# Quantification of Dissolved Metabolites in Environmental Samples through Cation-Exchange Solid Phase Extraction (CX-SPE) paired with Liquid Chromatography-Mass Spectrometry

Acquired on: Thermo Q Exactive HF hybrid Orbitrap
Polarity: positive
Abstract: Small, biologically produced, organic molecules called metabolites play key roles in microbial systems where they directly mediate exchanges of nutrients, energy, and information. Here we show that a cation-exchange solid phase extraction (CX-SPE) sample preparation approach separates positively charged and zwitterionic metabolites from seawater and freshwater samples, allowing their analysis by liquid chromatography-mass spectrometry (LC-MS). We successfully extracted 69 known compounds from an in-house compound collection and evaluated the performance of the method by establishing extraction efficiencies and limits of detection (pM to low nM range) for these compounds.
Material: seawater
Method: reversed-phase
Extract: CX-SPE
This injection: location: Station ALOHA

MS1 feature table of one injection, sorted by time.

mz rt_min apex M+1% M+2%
180.087 0.94 9.6e4 - -
300.000 0.94 9.3e4 - -
107.071 0.94 7.2e4 - -
180.102 0.95 3.1e5 - -
190.155 0.95 2.6e5 - -
167.080 0.95 1.7e5 - -
226.144 0.95 1.0e5 - -
140.046 0.95 9.9e4 - -
168.565 0.95 9.9e4 - -
193.097 0.95 7.8e4 - -
256.176 0.95 1.1e5 - -
231.105 0.95 1.0e5 - -
216.518 0.95 9.5e4 - -
111.056 0.96 4.2e5 - -
123.055 0.96 2.7e5 - -
256.118 0.96 2.2e5 - -
141.091 0.96 1.4e5 - -
233.100 0.96 9.8e4 - -
174.954 0.96 9.3e4 - -
198.149 0.96 7.8e4 - -
114.965 0.96 7.1e4 - -
175.097 0.96 6.8e4 - -
122.547 0.96 2.8e5 - -
120.981 0.96 2.2e5 - -
237.031 0.96 1.2e5 - -
214.906 0.96 7.7e4 - -
157.043 0.96 7.3e4 - -
213.277 0.96 7.3e4 - -
155.993 0.96 7.1e4 - -
156.040 0.96 6.9e4 - -
148.522 0.96 6.9e4 - -
208.133 0.97 4.2e5 - -
237.087 0.97 2.8e5 - -
268.154 0.97 1.9e5 - -
268.175 0.97 1.2e5 - -
260.001 0.97 1.1e5 - -
163.017 0.97 1.1e5 - -
156.984 0.97 9.2e4 - -
140.082 0.97 9.1e4 - -
110.072 0.97 6.9e4 - -
